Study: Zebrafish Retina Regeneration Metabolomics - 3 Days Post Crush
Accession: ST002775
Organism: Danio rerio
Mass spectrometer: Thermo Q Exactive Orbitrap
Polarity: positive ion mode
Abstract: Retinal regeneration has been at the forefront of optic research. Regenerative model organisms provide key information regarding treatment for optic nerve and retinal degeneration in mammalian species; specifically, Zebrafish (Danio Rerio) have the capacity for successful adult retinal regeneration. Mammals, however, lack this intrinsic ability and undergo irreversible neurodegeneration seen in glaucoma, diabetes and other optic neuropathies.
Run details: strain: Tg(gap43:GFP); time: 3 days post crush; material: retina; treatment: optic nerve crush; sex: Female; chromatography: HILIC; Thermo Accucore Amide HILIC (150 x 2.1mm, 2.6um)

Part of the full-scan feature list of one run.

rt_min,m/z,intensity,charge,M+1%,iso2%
6.99,372.190,2.1e5,-,-,-
7.01,98.985,1.1e6,-,-,-
7.01,186.087,7.6e5,-,-,-
7.01,349.171,3.0e5,-,-,-
7.01,388.998,2.7e5,-,-,-
7.01,301.114,1.9e5,-,-,-
7.01,123.079,1.8e5,-,-,-
7.01,333.176,1.7e5,-,-,-
7.01,519.038,1.6e5,-,-,-
7.01,348.059,1.6e5,-,-,-
7.01,293.170,1.6e5,-,-,-
7.01,220.081,1.6e5,-,-,-
7.01,407.228,1.5e5,-,-,-
7.02,173.021,3.0e6,1,4,-
7.02,195.003,1.8e6,-,-,-
7.02,312.116,1.3e6,1,13,-
7.02,325.043,8.4e5,1,9,-
7.02,330.073,6.8e5,1,11,-
7.02,347.025,4.7e5,-,-,-
7.02,97.029,3.1e5,-,-,-
7.02,234.097,3.0e5,-,-,-
7.02,366.136,2.3e5,-,-,-
7.02,179.048,1.6e5,-,-,-
7.02,227.102,1.6e5,-,-,-
7.04,200.049,1.2e6,-,-,-
7.04,216.985,6.8e5,-,-,-
7.04,249.108,3.4e5,-,-,-
7.04,216.080,2.9e5,-,-,-
7.04,336.943,2.2e5,-,-,-
7.04,215.103,1.8e5,-,-,-
7.04,348.081,1.6e5,-,-,-
7.04,242.105,1.5e5,-,-,-
7.04,223.108,1.4e5,-,-,-
7.06,172.072,1.6e6,1,9,-
7.06,248.124,1.0e6,1,11,-
7.06,281.153,2.2e5,-,-,-
7.06,440.177,1.9e5,-,-,-
7.08,230.113,2.4e5,-,-,-
7.09,169.097,1.4e6,-,-,-
7.09,218.113,8.3e5,-,-,-
7.09,207.097,7.5e5,-,-,-
7.09,389.177,3.3e5,-,-,-
7.09,305.228,2.4e5,-,-,-
7.09,228.171,2.3e5,-,-,-
7.09,218.079,2.2e5,-,-,-
7.11,288.065,4.3e5,-,-,-
7.11,261.144,3.9e5,-,-,-
7.11,366.132,1.8e5,-,-,-
7.13,270.100,2.3e6,1,10,5
7.13,160.060,2.2e5,-,-,-
7.13,565.032,2.0e5,-,-,-
7.13,696.117,1.7e5,-,-,-
7.13,338.182,1.6e5,-,-,-
7.13,325.106,1.6e5,-,-,-
7.13,292.082,1.5e5,-,-,-
7.15,371.036,2.1e6,1,12,-
7.15,265.085,1.5e6,1,10,21
7.15,568.184,6.6e5,-,-,-
7.15,205.082,4.1e5,-,-,-
7.15,697.101,3.7e5,1,24,-
7.15,719.083,2.9e5,1,23,-
7.15,180.087,1.5e5,-,-,-
7.16,247.129,8.7e5,-,-,-
7.16,219.097,5.4e5,-,-,-
7.16,270.108,5.3e5,-,-,-
7.16,490.995,3.5e5,-,-,-
7.16,134.027,3.0e5,-,-,-
7.18,226.084,2.0e6,1,7,-
7.18,163.071,4.6e5,-,-,-
7.18,238.038,3.2e5,-,-,-
7.18,393.018,2.4e5,-,-,-
7.20,255.064,8.9e5,-,-,-
7.20,229.118,6.1e5,1,11,-
7.20,234.108,4.3e5,-,-,-
7.20,164.092,3.9e5,-,-,-
7.20,277.046,2.8e5,-,-,-
7.20,237.090,2.8e5,-,-,-
7.20,412.136,2.4e5,-,-,-
7.20,266.123,1.6e5,-,-,-
7.20,147.022,1.6e5,-,-,-
7.22,320.698,1.8e5,-,-,-
7.23,351.176,3.0e6,1,15,-
7.23,276.119,1.0e6,-,-,-
7.23,344.058,8.2e5,1,14,-
7.23,267.101,2.7e5,-,-,-
7.23,347.145,2.5e5,-,-,-
7.23,252.144,2.3e5,-,-,-
7.23,283.140,2.1e5,-,-,-
7.23,306.093,1.7e5,-,-,-
7.23,316.176,1.7e5,-,-,-
7.23,184.985,1.5e5,-,-,-
7.25,142.948,1.3e6,-,-,-
7.25,277.103,6.6e5,-,-,-
7.25,262.907,4.6e5,-,-,-
7.25,252.108,4.1e5,-,-,-
7.25,361.171,4.0e5,-,-,-
7.25,253.008,4.0e5,-,-,-
7.25,259.092,3.2e5,-,-,-
7.25,164.930,2.6e5,-,-,-
7.25,441.155,2.5e5,-,-,-
